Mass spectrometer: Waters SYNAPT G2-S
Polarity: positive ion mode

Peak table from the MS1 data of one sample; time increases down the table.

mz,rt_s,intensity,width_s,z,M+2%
171.094,387,3.4e2,15,-,-
208.940,387,1.5e2,11,-,-
247.891,387,9.5e1,8,-,-
257.098,389,4.9e2,9,-,-
149.018,389,4.4e2,9,-,-
409.191,389,4.1e2,6,-,-
416.292,389,3.6e2,5,-,-
214.110,389,2.7e2,16,-,-
92.960,389,1.8e2,20,-,-
101.957,389,1.6e2,9,-,-
109.962,389,1.6e2,13,-,-
174.181,391,3.8e2,11,-,-
201.883,391,2.3e2,27,-,-
133.059,391,1.3e2,11,-,-
223.904,391,1.3e2,14,-,-
140.963,391,9.6e1,10,-,-
218.925,392,2.4e2,7,-,-
114.085,392,1.7e2,39,-,-
125.980,393,4.4e2,9,-,-
142.960,393,2.7e2,9,-,-
133.079,393,1.0e2,10,-,-
285.242,395,1.5e2,11,-,-
204.113,395,1.4e2,8,-,-
151.915,396,3.6e2,5,-,-
170.973,396,2.2e2,45,-,-
302.080,396,9.3e1,24,-,-
233.074,397,2.0e2,13,-,-
117.928,397,1.2e2,14,-,-
199.146,398,2.9e2,14,-,-
219.055,398,1.8e2,16,-,-
138.965,398,1.8e2,59,-,-
144.985,398,1.2e2,8,-,-
156.038,399,4.1e2,11,-,-
222.957,399,1.4e2,8,-,-
137.035,399,1.4e2,18,-,-
281.052,399,1.0e2,17,-,-
192.941,400,4.6e2,7,-,-
158.091,400,4.0e2,13,-,-
172.972,400,3.4e2,12,-,-
312.327,400,3.1e2,9,-,-
181.104,400,2.7e2,25,-,-
192.143,400,2.4e2,15,-,-
281.095,400,2.2e2,20,-,-
99.962,400,1.8e2,28,-,-
199.173,400,1.5e2,14,-,-
90.970,400,1.4e2,38,-,-
172.128,400,1.3e2,16,-,-
140.954,400,1.2e2,14,-,-
126.980,400,1.1e2,19,-,-
236.937,400,1.1e2,9,-,-
125.051,401,1.4e2,13,-,-
124.949,404,1.9e2,20,-,-
179.913,404,9.8e1,14,-,-
130.059,405,2.4e2,13,-,-
279.863,405,1.6e2,17,-,-
225.108,405,1.4e2,13,-,-
112.962,405,1.3e2,8,-,-
138.956,405,9.9e1,10,-,-
453.219,406,3.4e2,5,-,-
161.091,406,2.7e2,20,-,-
413.267,406,2.2e2,20,-,-
131.924,406,2.0e2,17,-,-
368.272,406,1.3e2,12,-,-
192.945,408,4.4e2,5,-,-
195.910,408,2.6e2,6,-,-
111.962,408,2.1e2,25,-,-
383.263,408,1.4e2,10,-,-
141.977,409,2.9e2,9,-,-
127.971,409,2.5e2,19,-,-
293.110,409,2.2e2,15,-,-
367.266,409,1.7e2,6,-,-
190.928,410,3.6e2,25,-,-
163.032,410,2.1e2,11,-,-
183.090,410,2.0e2,16,-,-
130.001,410,1.6e2,5,-,-
218.111,410,1.4e2,7,-,-
166.954,410,1.4e2,7,-,-
98.963,410,1.3e2,14,-,-
135.075,411,2.6e2,19,-,-
258.884,411,1.4e2,17,-,-
140.087,411,1.1e2,11,-,-
156.036,412,5.0e2,22,-,-
114.958,412,2.3e2,16,-,-
229.104,412,2.2e2,19,-,-
105.026,414,2.6e2,14,-,-
136.926,414,2.2e2,9,-,-
142.970,414,2.1e2,7,-,-
222.125,414,1.4e2,9,-,-
187.122,416,2.3e2,13,-,-
241.881,416,1.9e2,26,-,-
156.074,416,1.9e2,15,-,-
504.352,417,4.7e2,4,-,-
137.958,417,3.6e2,12,-,-
157.998,417,2.6e2,12,-,-
309.186,417,1.9e2,9,-,-
151.069,417,1.1e2,11,-,-
199.089,418,3.6e2,8,-,-
167.912,418,2.6e2,19,-,-
197.075,418,2.5e2,11,-,-
218.105,418,2.4e2,6,-,-
307.863,418,1.9e2,15,-,-
414.276,418,1.8e2,14,-,-
140.955,418,1.0e2,9,-,-
123.110,418,8.5e1,7,-,-
136.071,418,8.4e1,13,-,-
219.050,419,3.8e2,12,-,-
413.273,419,3.4e2,14,-,-
150.122,419,2.6e2,15,-,-
158.956,419,2.1e2,48,-,-
95.965,419,1.9e2,7,-,-
267.118,419,1.4e2,7,-,-
199.177,420,2.4e2,13,-,-
184.881,420,2.2e2,11,-,-
183.108,421,4.2e2,42,-,-
334.224,421,3.1e2,4,-,-
110.002,421,2.0e2,14,-,-
175.107,421,1.9e2,25,-,-
119.078,421,9.2e1,7,-,-
236.168,422,2.5e2,11,-,-
218.925,422,2.0e2,13,-,-
192.143,422,1.9e2,10,-,-
166.953,422,1.8e2,15,-,-
156.956,422,1.7e2,31,-,-
140.990,422,1.7e2,9,-,-
97.984,422,1.5e2,25,-,-
181.103,422,1.4e2,4,-,-
97.955,422,1.4e2,7,-,-
122.091,422,8.3e1,15,-,-
199.092,423,4.8e2,9,-,-
170.090,423,2.8e2,16,-,-
204.112,423,2.1e2,14,-,-
143.953,423,1.8e2,19,-,-
130.003,423,1.8e2,7,-,-
429.245,423,1.8e2,6,-,-
259.150,424,4.8e2,15,-,-
98.979,424,1.9e2,13,-,-
92.960,424,1.9e2,21,-,-
304.213,424,1.9e2,5,-,-
183.099,424,1.3e2,9,-,-
261.127,425,1.4e2,20,-,-
219.053,426,3.6e2,8,-,-
548.379,426,3.4e2,7,-,-
172.127,426,2.2e2,11,-,-
302.081,426,2.0e2,18,-,-
293.108,426,1.6e2,7,-,-
236.937,426,1.6e2,29,-,-
503.317,427,3.3e2,7,-,-
192.946,427,3.0e2,15,-,-
231.118,427,1.7e2,20,-,-
541.277,427,1.6e2,5,-,-
258.888,427,1.3e2,8,-,-
100.925,427,1.2e2,14,-,-
201.883,429,2.9e2,21,-,-
127.973,429,2.2e2,20,-,-
231.097,429,1.5e2,9,-,-
105.947,429,1.3e2,15,-,-
138.958,429,1.2e2,13,-,-
230.886,430,3.9e2,10,-,-
413.276,430,3.7e2,15,-,-
157.996,430,2.1e2,4,-,-
173.044,430,1.4e2,6,-,-
174.144,431,2.9e2,18,-,-
271.114,431,2.0e2,13,-,-
144.074,431,2.0e2,36,-,-
209.114,431,1.5e2,10,-,-
93.967,431,9.8e1,10,-,-
172.107,432,3.3e2,19,-,-
173.071,432,2.9e2,19,-,-
145.030,432,2.7e2,7,-,-
115.958,432,2.5e2,20,-,-
130.000,432,1.5e2,7,-,-
235.044,432,1.2e2,6,-,-
284.233,433,2.2e2,11,-,-
239.090,433,1.8e2,11,-,-
197.121,434,3.5e2,8,-,-
229.138,434,3.4e2,49,-,-
97.954,434,2.4e2,17,-,-
124.949,434,1.9e2,22,-,-
55.927,434,1.3e2,5,-,-
181.103,434,2.8e2,14,-,-
429.247,434,2.4e2,13,-,-
140.991,434,1.6e2,8,-,-
547.349,435,4.1e2,4,-,-
163.035,435,3.9e2,4,-,-
135.074,435,2.8e2,6,-,-
199.145,435,2.6e2,19,-,-
118.079,435,2.5e2,29,-,-
236.167,435,2.5e2,5,-,-
281.051,435,1.5e2,10,-,-
137.090,435,1.4e2,8,-,-
172.129,435,1.1e2,12,-,-
192.942,436,4.3e2,17,-,-
114.964,436,2.7e2,17,-,-
118.059,436,2.0e2,12,-,-
134.935,436,1.7e2,9,-,-
318.229,436,1.6e2,9,-,-
195.908,437,4.4e2,22,-,-
209.924,437,2.5e2,18,-,-
144.976,437,2.4e2,11,-,-
109.962,437,1.6e2,12,-,-
219.052,438,4.3e2,27,-,-
114.085,438,3.8e2,14,-,-
239.085,438,2.0e2,11,-,-
144.987,438,1.2e2,10,-,-
289.159,439,2.6e2,7,-,-
177.123,439,2.2e2,35,-,-
138.966,439,2.1e2,9,-,-
367.266,439,1.2e2,6,-,-
613.360,441,4.9e2,7,-,-
172.972,441,2.4e2,9,-,-
124.081,442,3.4e2,9,-,-
140.062,442,2.5e2,9,-,-
197.124,443,3.7e2,15,-,-
151.916,443,2.7e2,14,-,-
313.331,443,9.7e1,10,-,-
137.958,444,3.9e2,11,-,-
268.909,444,3.1e2,14,-,-
91.047,444,1.1e2,8,-,-
227.122,444,1.1e2,9,-,-
140.954,445,1.7e2,9,-,-
130.058,445,1.6e2,27,-,-
652.430,446,4.4e2,10,-,-
188.160,447,5.0e2,12,-,-
384.270,454,2.2e2,17,-,-
172.971,456,2.6e2,17,-,-
257.191,460,3.1e2,15,-,-
179.058,460,2.4e2,27,-,-
268.907,460,1.9e2,19,-,-
199.092,462,4.1e2,11,-,-
227.124,462,3.9e2,17,-,-
116.969,462,3.4e2,40,-,-
171.095,462,2.8e2,17,-,-
273.129,462,1.4e2,17,-,-
149.018,464,3.1e2,17,-,-
301.063,464,2.7e2,22,-,-
267.156,464,2.3e2,19,-,-
158.185,467,4.2e2,21,-,-
127.026,467,2.9e2,21,-,-
88.945,467,1.6e2,19,-,-
174.143,469,2.7e2,21,-,-
149.090,469,1.1e2,13,-,-
284.239,471,2.0e2,18,-,-
140.990,471,2.0e2,21,-,-
167.911,473,2.3e2,21,-,-
156.069,473,1.9e2,18,-,-
239.066,475,4.8e2,12,-,-
194.113,475,4.1e2,28,-,-
209.924,475,3.0e2,10,-,-
118.059,475,2.8e2,36,-,-
245.113,475,2.2e2,21,-,-
105.947,475,1.9e2,24,-,-
181.103,477,2.6e2,28,-,-
91.047,477,2.4e2,38,-,-
130.001,477,2.1e2,15,-,-
216.126,477,1.7e2,16,-,-
233.068,477,1.6e2,13,-,-
211.091,480,4.5e2,9,-,-
284.056,480,3.6e2,10,-,-
125.090,480,3.5e2,11,-,-
156.037,480,3.4e2,55,-,-
268.910,480,2.9e2,28,-,-
118.080,480,2.4e2,28,-,-
161.006,480,1.5e2,16,-,-
140.063,481,3.7e2,30,-,-
208.940,481,3.6e2,21,-,-
161.091,481,2.6e2,30,-,-
145.029,481,2.2e2,46,-,-
179.102,481,1.9e2,34,-,-
88.975,481,9.7e1,16,-,-
207.095,483,2.9e2,21,-,-
167.102,483,2.3e2,36,-,-
112.960,483,1.7e2,13,-,-
158.955,483,1.6e2,41,-,-
147.039,483,1.5e2,12,-,-
194.111,484,3.5e2,14,-,-
123.074,484,2.5e2,24,-,-
269.135,486,3.4e2,19,-,-
118.019,486,2.8e2,17,-,-
163.106,486,2.1e2,69,-,-
429.245,486,2.1e2,19,-,-
279.866,486,1.3e2,22,-,-
135.074,488,2.2e2,47,-,-
158.093,488,1.9e2,14,-,-
131.943,488,1.9e2,25,-,-
317.048,488,1.2e2,8,-,-
241.065,489,4.1e2,13,-,-
114.964,489,2.9e2,14,-,-
287.147,489,2.6e2,18,-,-
199.089,492,2.6e2,11,-,-
105.063,492,2.0e2,25,-,-
181.928,494,3.4e2,34,-,-
170.092,494,2.7e2,13,-,-
296.019,494,2.5e2,8,-,-
159.112,494,2.4e2,39,-,-
117.928,494,1.4e2,10,-,-
279.155,494,1.4e2,14,-,-
181.106,497,2.7e2,19,-,-
118.020,497,2.7e2,29,-,-
230.886,497,2.5e2,30,-,-
162.087,497,2.1e2,11,-,-
269.098,497,1.4e2,16,-,-
99.505,499,3.1e2,21,-,-
182.131,499,2.0e2,14,-,-
179.083,499,1.6e2,21,-,-
284.236,500,4.9e2,56,-,-
174.006,500,4.1e2,17,-,-
251.158,500,3.3e2,12,-,-
130.001,500,1.2e2,15,-,-
201.110,502,2.8e2,22,-,-
190.929,505,4.2e2,22,-,-
217.954,505,3.7e2,26,-,-
293.107,505,2.8e2,19,-,-
157.997,505,2.0e2,25,-,-
151.916,507,3.3e2,36,-,-
179.060,507,3.2e2,32,-,-
124.958,507,2.4e2,21,-,-
149.090,507,2.4e2,54,-,-
179.103,509,4.0e2,19,-,-
195.096,509,2.6e2,22,-,-
279.863,509,2.0e2,15,-,-
121.059,509,1.8e2,24,-,-
243.154,509,1.6e2,15,-,-
258.053,511,3.5e2,9,-,-
111.962,511,2.9e2,62,-,-
163.070,511,2.9e2,14,-,-
181.105,511,2.4e2,31,-,-
109.963,511,2.3e2,44,-,-
251.013,511,2.2e2,15,-,-
114.085,511,2.2e2,32,-,-
346.002,511,1.5e2,12,-,-
138.983,512,3.4e2,47,-,-
181.117,512,2.0e2,13,-,-
138.966,512,1.5e2,13,-,-
265.140,514,4.2e2,9,-,-
91.047,514,2.6e2,55,-,-
268.911,514,1.9e2,11,-,-
176.926,514,1.6e2,21,-,-
135.015,517,4.4e2,6,-,-
251.124,517,3.2e2,14,-,-
172.972,517,3.2e2,11,-,-
127.024,517,3.1e2,11,-,-
282.169,517,2.7e2,17,-,-
124.950,517,2.2e2,74,-,-
133.095,517,1.9e2,13,-,-
269.135,520,3.1e2,17,-,-
171.113,520,2.2e2,10,-,-
251.016,521,4.4e2,31,-,-
317.051,522,2.2e2,21,-,-
223.093,522,2.2e2,17,-,-
217.954,524,3.4e2,14,-,-
255.118,524,2.5e2,8,-,-
269.057,524,2.1e2,10,-,-
222.143,524,2.0e2,7,-,-
237.145,524,1.6e2,14,-,-
118.023,525,4.2e2,21,-,-
279.158,525,3.3e2,17,-,-
218.152,525,2.0e2,28,-,-
281.100,525,1.6e2,28,-,-
140.988,526,2.8e2,10,-,-
151.106,526,2.1e2,37,-,-
329.159,530,3.7e2,12,-,-
165.985,530,3.0e2,22,-,-
282.037,530,2.7e2,14,-,-
357.176,530,2.6e2,25,-,-
218.108,530,2.5e2,16,-,-
119.079,530,2.2e2,22,-,-
171.115,530,2.2e2,12,-,-
216.124,530,1.9e2,17,-,-
145.095,530,1.7e2,13,-,-
99.962,531,4.3e2,14,-,-
191.101,531,2.9e2,34,-,-
140.063,531,2.8e2,45,-,-
201.883,531,2.7e2,42,-,-
139.032,531,2.7e2,17,-,-
293.109,531,2.1e2,15,-,-
144.132,531,1.6e2,10,-,-
121.094,531,1.5e2,12,-,-
316.186,533,3.0e2,13,-,-
97.984,533,2.3e2,12,-,-
111.962,533,1.8e2,14,-,-
179.065,534,4.9e2,7,-,-
179.084,534,3.0e2,20,-,-
429.248,534,2.9e2,50,-,-
367.178,534,2.9e2,11,-,-
155.065,534,2.7e2,50,-,-
223.091,534,2.5e2,23,-,-
280.992,534,2.3e2,14,-,-
149.018,534,2.2e2,22,-,-
209.924,534,2.2e2,11,-,-
221.151,534,1.9e2,14,-,-
383.153,534,1.9e2,7,-,-
213.145,535,3.5e2,5,-,-
331.212,535,2.6e2,24,-,-
350.259,535,2.4e2,7,-,-
181.102,535,2.2e2,20,-,-
267.062,535,2.0e2,12,-,-
183.095,535,1.7e2,5,-,-
126.954,535,1.7e2,12,-,-
253.026,536,2.9e2,11,-,-
135.986,536,2.5e2,25,-,-
